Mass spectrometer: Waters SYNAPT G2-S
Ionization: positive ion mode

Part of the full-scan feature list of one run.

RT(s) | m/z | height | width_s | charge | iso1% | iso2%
1290 | 492.278 | 2.5e2 | 1 | - | - | -
1290 | 171.112 | 2.4e2 | 2 | - | - | -
1290 | 194.117 | 2.1e2 | 1 | - | - | -
1291 | 325.211 | 2.1e2 | 3 | - | - | -
1291 | 345.280 | 3.2e2 | 4 | - | - | -
1291 | 421.235 | 2.2e2 | 2 | - | - | -
1292 | 170.129 | 2.2e2 | 4 | - | - | -
1292 | 513.308 | 1.9e2 | 4 | - | - | -
1292 | 205.167 | 2.1e2 | 1 | 2 | 30 | -
1292 | 158.012 | 2.3e2 | 4 | - | - | -
1293 | 492.284 | 2.5e2 | 5 | - | - | -
1293 | 477.264 | 1.9e2 | 1 | - | - | -
1293 | 448.248 | 2.7e2 | 3 | - | - | -
1294 | 158.997 | 4.4e2 | 1 | - | - | -
1294 | 104.071 | 3.0e2 | 1 | - | - | -
1294 | 244.644 | 2.2e2 | 1 | - | - | -
1295 | 448.255 | 3.0e2 | 5 | - | - | -
1295 | 147.011 | 3.8e2 | 4 | - | - | -
1295 | 171.150 | 3.4e2 | 2 | - | - | -
1296 | 345.283 | 3.1e2 | 1 | - | - | -
1296 | 175.626 | 3.5e2 | 2 | - | - | -
1296 | 189.058 | 2.5e2 | 1 | - | - | -
1297 | 345.278 | 4.0e2 | 3 | - | - | -
1297 | 111.091 | 2.5e2 | 2 | - | - | -
1297 | 244.645 | 3.4e2 | 2 | - | - | -
1297 | 158.012 | 2.2e2 | 3 | - | - | -
1299 | 345.282 | 4.1e2 | 2 | - | - | -
1299 | 492.277 | 2.3e2 | 3 | - | - | -
1300 | 205.161 | 3.4e2 | 1 | - | - | -
1302 | 175.624 | 3.4e2 | 1 | - | - | -
1302 | 446.267 | 3.3e2 | 3 | - | - | -
1302 | 175.626 | 2.9e2 | 3 | - | - | -
1303 | 447.249 | 4.3e2 | 3 | - | - | -
1303 | 477.264 | 2.9e2 | 1 | - | - | -
1304 | 158.995 | 3.2e2 | 1 | - | - | -
1304 | 491.281 | 2.3e2 | 2 | - | - | -
1304 | 104.071 | 2.1e2 | 1 | - | - | -
1305 | 331.212 | 2.3e2 | 1 | - | - | -
1305 | 158.996 | 2.2e2 | 3 | - | - | -
1306 | 491.275 | 3.5e2 | 4 | - | - | -
1307 | 447.252 | 4.5e2 | 2 | 1 | 21 | -
1307 | 331.210 | 2.6e2 | 1 | - | - | -
1307 | 279.094 | 2.2e2 | 1 | - | - | -
1308 | 205.162 | 2.9e2 | 1 | - | - | -
1308 | 279.091 | 2.1e2 | 1 | - | - | -
1310 | 175.624 | 2.5e2 | 2 | - | - | -
1312 | 205.162 | 3.7e2 | 4 | - | - | -
1312 | 158.996 | 2.8e2 | 4 | - | - | -
1312 | 421.237 | 2.7e2 | 2 | - | - | -
1312 | 171.149 | 3.7e2 | 3 | - | - | -
1312 | 111.092 | 3.6e2 | 3 | - | - | -
1312 | 634.310 | 2.0e2 | 1 | - | - | -
1313 | 171.113 | 2.2e2 | 3 | - | - | -
1313 | 274.181 | 1.9e2 | 1 | - | - | -
1313 | 345.285 | 3.2e2 | 1 | - | - | -
1315 | 158.013 | 2.4e2 | 2 | - | - | -
1315 | 140.002 | 3.0e2 | 2 | - | - | -
1315 | 150.113 | 2.5e2 | 1 | - | - | -
1315 | 421.235 | 2.5e2 | 3 | - | - | -
1316 | 333.146 | 2.0e2 | 2 | - | - | -
1316 | 147.011 | 3.6e2 | 2 | - | - | -
1316 | 331.214 | 3.2e2 | 3 | - | - | -
1316 | 274.181 | 2.8e2 | 2 | - | - | -
1316 | 205.165 | 4.4e2 | 1 | - | - | -
1316 | 111.092 | 3.6e2 | 1 | - | - | -
1316 | 463.242 | 2.3e2 | 3 | - | - | -
1316 | 492.278 | 2.2e2 | 5 | - | - | -
1316 | 158.995 | 3.4e2 | 1 | - | - | -
1316 | 388.180 | 2.8e2 | 2 | - | - | -
1317 | 446.269 | 3.9e2 | 4 | - | - | -
1317 | 345.283 | 4.1e2 | 3 | - | - | -
1317 | 274.179 | 2.1e2 | 2 | - | - | -
1317 | 279.093 | 2.5e2 | 4 | - | - | -
1317 | 361.176 | 2.0e2 | 3 | - | - | -
1318 | 448.250 | 2.7e2 | 1 | - | - | -
1318 | 634.319 | 2.4e2 | 3 | - | - | -
1318 | 171.151 | 2.0e2 | 1 | - | - | -
1318 | 170.128 | 2.3e2 | 5 | - | - | -
1318 | 325.211 | 1.9e2 | 1 | - | - | -
1318 | 447.269 | 2.1e2 | 1 | - | - | -
1319 | 175.628 | 3.3e2 | 1 | - | - | -
1319 | 136.062 | 2.4e2 | 1 | - | - | -
1320 | 492.282 | 3.2e2 | 3 | - | - | -
1320 | 448.252 | 3.4e2 | 2 | 1 | 28 | -
1320 | 292.136 | 2.1e2 | 1 | - | - | -
1320 | 331.213 | 3.5e2 | 2 | 2 | 52 | -
1321 | 150.113 | 2.6e2 | 2 | - | - | -
1321 | 274.177 | 2.2e2 | 1 | - | - | -
1322 | 477.260 | 2.2e2 | 1 | - | - | -
1322 | 175.625 | 4.3e2 | 2 | - | - | -
1322 | 421.239 | 2.2e2 | 2 | - | - | -
1323 | 448.253 | 2.9e2 | 1 | - | - | -
1323 | 446.272 | 2.9e2 | 1 | - | - | -
1323 | 59.061 | 1.9e2 | 3 | - | - | -
1323 | 331.212 | 3.5e2 | 4 | - | - | -
1325 | 171.149 | 2.9e2 | 4 | - | - | -
1325 | 205.665 | 2.2e2 | 3 | - | - | -
1325 | 244.642 | 2.6e2 | 3 | - | - | -
1326 | 175.627 | 4.2e2 | 1 | - | - | -
1326 | 111.092 | 3.5e2 | 3 | - | - | -
1326 | 489.260 | 1.9e2 | 1 | - | - | -
1326 | 421.235 | 2.1e2 | 1 | - | - | -
1326 | 634.321 | 1.9e2 | 2 | - | - | -
1327 | 279.091 | 2.4e2 | 1 | - | - | -
1327 | 331.214 | 3.6e2 | 4 | - | - | -
1328 | 308.709 | 2.4e2 | 1 | - | - | -
1328 | 171.113 | 2.7e2 | 2 | - | - | -
1328 | 189.058 | 1.9e2 | 1 | - | - | -
1328 | 147.011 | 3.9e2 | 3 | - | - | -
1329 | 492.282 | 2.8e2 | 1 | - | - | -
1329 | 292.139 | 2.1e2 | 3 | - | - | -
1330 | 176.126 | 2.7e2 | 1 | - | - | -
1330 | 447.269 | 2.5e2 | 4 | - | - | -
1330 | 345.281 | 4.0e2 | 1 | - | - | -
1330 | 492.272 | 1.9e2 | 1 | - | - | -
1331 | 274.179 | 2.8e2 | 3 | - | - | -
1331 | 477.261 | 2.2e2 | 1 | - | - | -
1332 | 402.733 | 3.0e2 | 1 | - | - | -
1332 | 388.178 | 1.9e2 | 3 | - | - | -
1333 | 279.094 | 3.1e2 | 1 | - | - | -
1333 | 104.071 | 2.0e2 | 2 | - | - | -
1333 | 448.253 | 4.0e2 | 1 | - | - | -
1333 | 171.112 | 2.4e2 | 1 | - | - | -
1333 | 171.149 | 3.7e2 | 3 | - | - | -
1335 | 447.269 | 2.7e2 | 2 | - | - | -
1335 | 331.213 | 3.4e2 | 1 | - | - | -
1336 | 111.092 | 3.1e2 | 1 | - | - | -
1339 | 447.268 | 4.0e2 | 1 | - | - | -
1339 | 331.212 | 2.4e2 | 3 | - | - | -
1339 | 274.177 | 3.2e2 | 3 | - | - | -
1339 | 194.118 | 2.3e2 | 1 | - | - | -
1339 | 345.283 | 3.3e2 | 3 | - | - | -
1339 | 446.267 | 4.2e2 | 5 | - | - | -
1339 | 124.040 | 1.9e2 | 1 | - | - | -
1340 | 446.262 | 2.3e2 | 2 | - | - | -
1340 | 205.162 | 4.4e2 | 1 | 2 | 27 | -
1340 | 345.280 | 3.7e2 | 3 | - | - | -
1340 | 274.181 | 2.1e2 | 3 | - | - | -
1340 | 205.159 | 2.7e2 | 2 | - | - | -
1340 | 477.261 | 2.5e2 | 2 | - | - | -
1341 | 147.010 | 2.9e2 | 2 | - | - | -
1341 | 331.214 | 3.8e2 | 1 | - | - | -
1342 | 268.103 | 2.2e2 | 4 | - | - | -
1343 | 171.114 | 2.4e2 | 2 | - | - | -
1343 | 125.108 | 1.9e2 | 1 | - | - | -
1343 | 158.013 | 2.1e2 | 2 | - | - | -
1344 | 170.128 | 2.2e2 | 1 | - | - | -
1344 | 345.282 | 3.0e2 | 3 | - | - | -
1344 | 104.071 | 2.0e2 | 3 | - | - | -
1344 | 140.002 | 4.3e2 | 1 | - | - | -
1344 | 446.274 | 2.4e2 | 2 | - | - | -
1345 | 158.997 | 3.8e2 | 2 | - | - | -
1345 | 274.177 | 2.5e2 | 2 | 2 | 31 | -
1345 | 325.211 | 2.1e2 | 2 | - | - | -
1345 | 331.715 | 1.9e2 | 5 | - | - | -
1345 | 194.117 | 2.1e2 | 7 | - | - | -
1345 | 244.641 | 2.3e2 | 1 | - | - | -
1345 | 279.092 | 2.2e2 | 2 | - | - | -
1345 | 463.246 | 2.0e2 | 3 | - | - | -
1345 | 513.308 | 2.1e2 | 1 | - | - | -
1346 | 492.279 | 2.7e2 | 6 | - | - | -
1346 | 147.010 | 4.4e2 | 1 | - | - | -
1346 | 150.113 | 1.9e2 | 3 | - | - | -
1346 | 245.144 | 2.8e2 | 1 | - | - | -
1346 | 514.292 | 1.9e2 | 3 | - | - | -
1347 | 331.209 | 2.1e2 | 1 | - | - | -
1347 | 325.212 | 2.3e2 | 1 | - | - | -
1347 | 171.113 | 2.6e2 | 3 | - | - | -
1348 | 308.708 | 3.0e2 | 1 | - | - | -
1349 | 449.255 | 2.3e2 | 1 | - | - | -
1349 | 331.212 | 2.5e2 | 4 | - | - | -
1349 | 345.279 | 3.1e2 | 3 | - | - | -
1351 | 229.048 | 3.4e2 | 3 | - | - | -
1351 | 199.181 | 2.0e2 | 4 | - | - | -
1352 | 175.626 | 4.4e2 | 2 | - | - | -
1352 | 104.071 | 2.5e2 | 4 | - | - | -
1352 | 448.262 | 2.1e2 | 2 | - | - | -
1352 | 477.261 | 2.0e2 | 1 | - | - | -
1353 | 447.269 | 2.1e2 | 2 | - | - | -
1353 | 147.011 | 4.2e2 | 1 | - | - | -
1353 | 157.976 | 2.3e2 | 1 | - | - | -
1354 | 170.128 | 2.6e2 | 2 | - | - | -
1354 | 634.316 | 2.4e2 | 2 | - | - | -
1355 | 171.149 | 3.8e2 | 2 | - | - | -
1355 | 331.213 | 3.4e2 | 2 | - | - | -
1355 | 448.254 | 3.6e2 | 3 | - | - | -
1356 | 136.063 | 2.8e2 | 1 | - | - | -
1356 | 492.279 | 2.4e2 | 3 | - | - | -
1356 | 298.109 | 1.9e2 | 1 | - | - | -
1356 | 170.129 | 2.9e2 | 2 | - | - | -
1356 | 125.108 | 2.6e2 | 1 | - | - | -
1356 | 477.264 | 2.2e2 | 3 | - | - | -
1356 | 279.093 | 2.3e2 | 1 | - | - | -
1357 | 140.002 | 3.8e2 | 4 | - | - | -
1357 | 463.247 | 2.5e2 | 1 | - | - | -
1357 | 244.641 | 2.3e2 | 1 | - | - | -
1358 | 114.091 | 2.2e2 | 1 | - | - | -
1358 | 274.182 | 2.7e2 | 2 | - | - | -
1358 | 150.113 | 2.1e2 | 1 | - | - | -
1358 | 244.644 | 2.5e2 | 1 | - | - | -
1358 | 331.214 | 3.0e2 | 1 | - | - | -
1358 | 292.138 | 2.4e2 | 2 | - | - | -
1358 | 388.178 | 2.2e2 | 1 | - | - | -
1359 | 171.149 | 3.1e2 | 2 | - | - | -
1359 | 194.115 | 2.1e2 | 2 | - | - | -
1360 | 176.128 | 2.5e2 | 1 | - | - | -
1360 | 492.280 | 3.7e2 | 2 | - | - | -
1361 | 150.112 | 2.2e2 | 1 | - | - | -
1361 | 477.262 | 2.5e2 | 6 | - | - | -
1361 | 558.317 | 2.1e2 | 2 | - | - | -
1362 | 421.236 | 2.5e2 | 3 | - | - | -
1362 | 158.012 | 3.4e2 | 3 | - | - | -
1362 | 121.097 | 2.0e2 | 3 | - | - | -
1362 | 292.136 | 2.0e2 | 2 | - | - | -
1364 | 111.092 | 3.6e2 | 4 | - | - | -
1365 | 448.250 | 3.1e2 | 3 | - | - | -
1365 | 331.715 | 1.9e2 | 5 | - | - | -
1366 | 147.011 | 4.4e2 | 1 | - | - | -
1366 | 274.180 | 2.4e2 | 2 | - | - | -
1366 | 447.273 | 2.2e2 | 2 | - | - | -
1366 | 634.319 | 2.1e2 | 2 | - | - | -
1367 | 298.108 | 2.3e2 | 3 | - | - | -
1367 | 258.114 | 2.3e2 | 1 | - | - | -
1367 | 503.281 | 2.0e2 | 1 | - | - | -
1367 | 268.105 | 2.3e2 | 1 | - | - | -
1368 | 325.211 | 1.9e2 | 2 | - | - | -
1368 | 171.113 | 3.0e2 | 7 | - | - | -
1368 | 345.278 | 3.1e2 | 1 | - | - | -
1368 | 448.252 | 2.8e2 | 1 | 1 | 40 | -
1368 | 170.130 | 2.6e2 | 2 | - | - | -
1369 | 158.013 | 3.0e2 | 1 | - | - | -
1369 | 279.092 | 2.0e2 | 1 | - | - | -
1369 | 421.237 | 1.9e2 | 2 | - | - | -
1370 | 463.246 | 2.1e2 | 1 | - | - | -
1370 | 136.063 | 2.3e2 | 1 | - | - | -
1370 | 492.281 | 2.8e2 | 3 | - | - | -
1370 | 331.213 | 4.1e2 | 4 | - | - | -
1371 | 140.002 | 2.6e2 | 3 | - | - | -
1372 | 194.117 | 2.3e2 | 3 | - | - | -
1372 | 421.235 | 2.5e2 | 2 | - | - | -
1372 | 171.149 | 4.2e2 | 1 | - | - | -
1372 | 308.712 | 2.1e2 | 1 | - | - | -
1372 | 447.270 | 2.1e2 | 5 | - | - | -
1372 | 279.093 | 2.4e2 | 2 | - | - | -
1373 | 158.996 | 3.7e2 | 3 | - | - | -
1374 | 308.233 | 2.7e2 | 1 | - | - | -
1374 | 199.180 | 2.1e2 | 1 | - | - | -
1374 | 111.092 | 2.8e2 | 1 | - | - | -
1374 | 147.011 | 4.0e2 | 8 | - | - | -
1375 | 140.002 | 4.3e2 | 5 | - | - | -
1375 | 170.129 | 3.9e2 | 1 | - | - | -
1375 | 129.102 | 2.3e2 | 1 | - | - | -
1376 | 244.644 | 2.8e2 | 3 | - | - | -
1376 | 274.180 | 2.2e2 | 2 | - | - | -
1378 | 477.261 | 2.7e2 | 4 | - | - | -
1378 | 205.666 | 2.4e2 | 2 | - | - | -
1378 | 493.280 | 2.5e2 | 1 | - | - | -
1378 | 104.071 | 2.4e2 | 1 | - | - | -
1379 | 421.237 | 2.4e2 | 3 | - | - | -
1379 | 331.211 | 4.1e2 | 1 | - | - | -
1379 | 634.315 | 3.7e2 | 3 | - | - | -
1379 | 194.118 | 2.7e2 | 2 | - | - | -
1379 | 158.013 | 2.6e2 | 1 | - | - | -
1379 | 158.996 | 4.0e2 | 1 | - | - | -
1379 | 447.270 | 2.5e2 | 1 | - | - | -
1380 | 171.149 | 4.0e2 | 1 | - | - | -
1380 | 274.178 | 2.2e2 | 2 | - | - | -
1380 | 492.279 | 2.9e2 | 2 | 1 | 50 | -
1380 | 331.714 | 2.0e2 | 7 | - | - | -
1380 | 477.263 | 2.0e2 | 2 | - | - | -
1380 | 150.113 | 2.6e2 | 1 | - | - | -
1381 | 268.182 | 2.2e2 | 1 | - | - | -
1381 | 170.130 | 2.5e2 | 1 | - | - | -
1381 | 361.179 | 2.3e2 | 2 | - | - | -
1382 | 274.182 | 2.0e2 | 2 | - | - | -
1382 | 279.093 | 2.4e2 | 2 | - | - | -
1382 | 140.002 | 3.8e2 | 4 | - | - | -
1383 | 345.285 | 2.3e2 | 2 | - | - | -
1383 | 634.320 | 2.5e2 | 2 | - | - | -
1384 | 194.118 | 2.5e2 | 2 | - | - | -
1384 | 111.092 | 2.8e2 | 4 | - | - | -
1384 | 477.262 | 3.0e2 | 1 | - | - | -
1384 | 244.643 | 2.6e2 | 1 | - | - | -
1384 | 308.707 | 2.1e2 | 2 | 2 | 41 | -
1384 | 492.282 | 3.6e2 | 1 | - | - | -
1385 | 345.282 | 3.6e2 | 3 | - | - | -
1386 | 140.002 | 3.6e2 | 3 | - | - | -
1386 | 171.113 | 3.1e2 | 1 | - | - | -
1386 | 205.162 | 3.9e2 | 2 | - | - | -
1387 | 158.012 | 2.6e2 | 4 | - | - | -
1387 | 331.216 | 2.4e2 | 2 | - | - | -
1387 | 308.707 | 2.2e2 | 1 | - | - | -
1388 | 279.095 | 2.6e2 | 2 | - | - | -
1388 | 292.139 | 2.1e2 | 4 | - | - | -
1388 | 194.118 | 2.6e2 | 4 | - | - | -
1389 | 170.130 | 3.4e2 | 3 | - | - | -
1390 | 513.310 | 2.9e2 | 2 | - | - | -
1390 | 325.213 | 2.6e2 | 2 | - | - | -
1391 | 274.178 | 2.7e2 | 3 | - | - | -
1391 | 244.643 | 2.2e2 | 1 | - | - | -
1391 | 104.071 | 2.1e2 | 5 | - | - | -
1391 | 147.011 | 4.1e2 | 2 | - | - | -
1391 | 205.163 | 3.3e2 | 2 | - | - | -
1392 | 171.149 | 2.9e2 | 3 | - | - | -
1392 | 268.179 | 2.6e2 | 4 | - | - | -
1392 | 229.052 | 3.8e2 | 1 | - | - | -
1392 | 171.114 | 2.5e2 | 1 | - | - | -
1392 | 324.205 | 2.4e2 | 1 | - | - | -
1392 | 448.259 | 2.2e2 | 3 | - | - | -
1392 | 136.062 | 2.1e2 | 1 | - | - | -
1393 | 325.214 | 2.2e2 | 1 | - | - | -
1393 | 140.004 | 3.5e2 | 2 | - | - | -
1393 | 492.281 | 4.1e2 | 1 | - | - | -
1394 | 558.319 | 2.7e2 | 1 | - | - | -
1394 | 492.286 | 2.6e2 | 1 | - | - | -
1395 | 446.271 | 3.5e2 | 1 | - | - | -
1395 | 448.255 | 2.3e2 | 1 | - | - | -
1395 | 170.127 | 2.3e2 | 2 | - | - | -
1396 | 229.047 | 3.1e2 | 2 | - | - | -
1396 | 331.214 | 3.6e2 | 1 | - | - | -
1396 | 194.118 | 2.6e2 | 1 | - | - | -
1397 | 492.284 | 2.0e2 | 2 | - | - | -
1397 | 279.094 | 2.0e2 | 1 | - | - | -
1397 | 244.642 | 2.5e2 | 1 | - | - | -
1397 | 158.013 | 2.2e2 | 2 | - | - | -
1398 | 199.181 | 2.0e2 | 2 | - | - | -
1398 | 448.250 | 2.5e2 | 2 | - | - | -
1398 | 150.112 | 2.2e2 | 1 | - | - | -
1398 | 447.275 | 2.1e2 | 1 | - | - | -
1399 | 279.093 | 2.1e2 | 2 | - | - | -
1399 | 365.207 | 2.0e2 | 1 | - | - | -
1399 | 194.117 | 2.1e2 | 1 | - | - | -
1400 | 492.282 | 2.8e2 | 5 | - | - | -
1400 | 129.103 | 2.0e2 | 1 | - | - | -
1400 | 158.012 | 2.4e2 | 2 | - | - | -
1401 | 514.299 | 2.1e2 | 1 | - | - | -
1401 | 170.131 | 3.0e2 | 3 | - | - | -
1401 | 274.180 | 2.6e2 | 4 | - | - | -
1401 | 477.261 | 3.5e2 | 1 | - | - | -
1402 | 171.115 | 3.1e2 | 3 | - | - | -
1402 | 489.263 | 3.0e2 | 3 | - | - | -
1402 | 446.275 | 2.3e2 | 4 | - | - | -
1404 | 331.213 | 3.6e2 | 3 | - | - | -
1404 | 244.640 | 3.3e2 | 1 | - | - | -
1404 | 175.626 | 4.1e2 | 1 | - | - | -
1404 | 463.247 | 2.1e2 | 3 | - | - | -
1404 | 477.255 | 2.0e2 | 1 | - | - | -
1405 | 111.092 | 2.4e2 | 2 | - | - | -
1405 | 447.272 | 2.0e2 | 3 | - | - | -
1405 | 158.012 | 2.9e2 | 2 | - | - | -
1405 | 274.180 | 3.6e2 | 1 | - | - | -
1405 | 331.216 | 3.2e2 | 1 | - | - | -
1405 | 194.118 | 2.2e2 | 1 | - | - | -
1406 | 171.149 | 3.8e2 | 2 | - | - | -
1406 | 205.162 | 4.4e2 | 5 | - | - | -
1406 | 331.212 | 4.1e2 | 2 | - | - | -
1406 | 492.275 | 1.9e2 | 2 | - | - | -
1407 | 158.996 | 4.0e2 | 1 | - | - | -
1407 | 331.716 | 2.7e2 | 1 | - | - | -
1407 | 448.252 | 2.0e2 | 2 | - | - | -
1407 | 492.283 | 2.6e2 | 1 | - | - | -
1407 | 171.112 | 2.5e2 | 1 | - | - | -
1407 | 634.315 | 2.2e2 | 1 | - | - | -
1407 | 205.663 | 2.1e2 | 2 | - | - | -
1407 | 244.645 | 2.5e2 | 2 | - | - | -
1408 | 448.258 | 2.9e2 | 1 | - | - | -
1409 | 129.103 | 2.6e2 | 1 | - | - | -
1409 | 140.002 | 3.2e2 | 4 | - | - | -
1409 | 688.157 | 2.5e2 | 1 | - | - | -
1410 | 244.641 | 2.7e2 | 2 | - | - | -
1410 | 124.040 | 2.2e2 | 1 | - | - | -
1410 | 296.092 | 2.0e2 | 1 | - | - | -
1410 | 170.128 | 2.9e2 | 2 | - | - | -
1410 | 361.175 | 2.0e2 | 1 | - | - | -
1411 | 325.212 | 3.2e2 | 1 | - | - | -
1411 | 104.071 | 2.8e2 | 1 | - | - | -
1411 | 492.277 | 3.9e2 | 1 | - | - | -
1412 | 171.149 | 2.4e2 | 2 | - | - | -
1412 | 463.248 | 2.0e2 | 1 | - | - | -
1412 | 447.271 | 2.4e2 | 1 | - | - | -
1413 | 158.012 | 2.5e2 | 2 | - | - | -
1414 | 324.204 | 2.3e2 | 1 | - | - | -
1414 | 448.261 | 3.7e2 | 1 | - | - | -
1414 | 171.113 | 3.4e2 | 4 | - | - | -
1414 | 331.212 | 2.6e2 | 7 | - | - | -
1415 | 308.709 | 2.2e2 | 2 | - | - | -
1417 | 477.260 | 2.6e2 | 2 | - | - | -
1417 | 125.107 | 2.0e2 | 3 | - | - | -
1417 | 158.997 | 3.9e2 | 5 | - | - | -
1417 | 111.092 | 3.6e2 | 1 | - | - | -
1418 | 140.002 | 3.9e2 | 3 | - | - | -
1418 | 244.640 | 3.3e2 | 2 | - | - | -
1418 | 634.327 | 2.0e2 | 2 | - | - | -
1418 | 421.234 | 2.0e2 | 1 | - | - | -
1419 | 147.011 | 3.5e2 | 2 | - | - | -
1419 | 447.269 | 2.6e2 | 1 | - | - | -
1420 | 279.093 | 2.6e2 | 4 | - | - | -
1420 | 345.282 | 4.2e2 | 3 | - | - | -
1421 | 446.270 | 4.0e2 | 2 | - | - | -
1421 | 171.115 | 2.3e2 | 2 | - | - | -
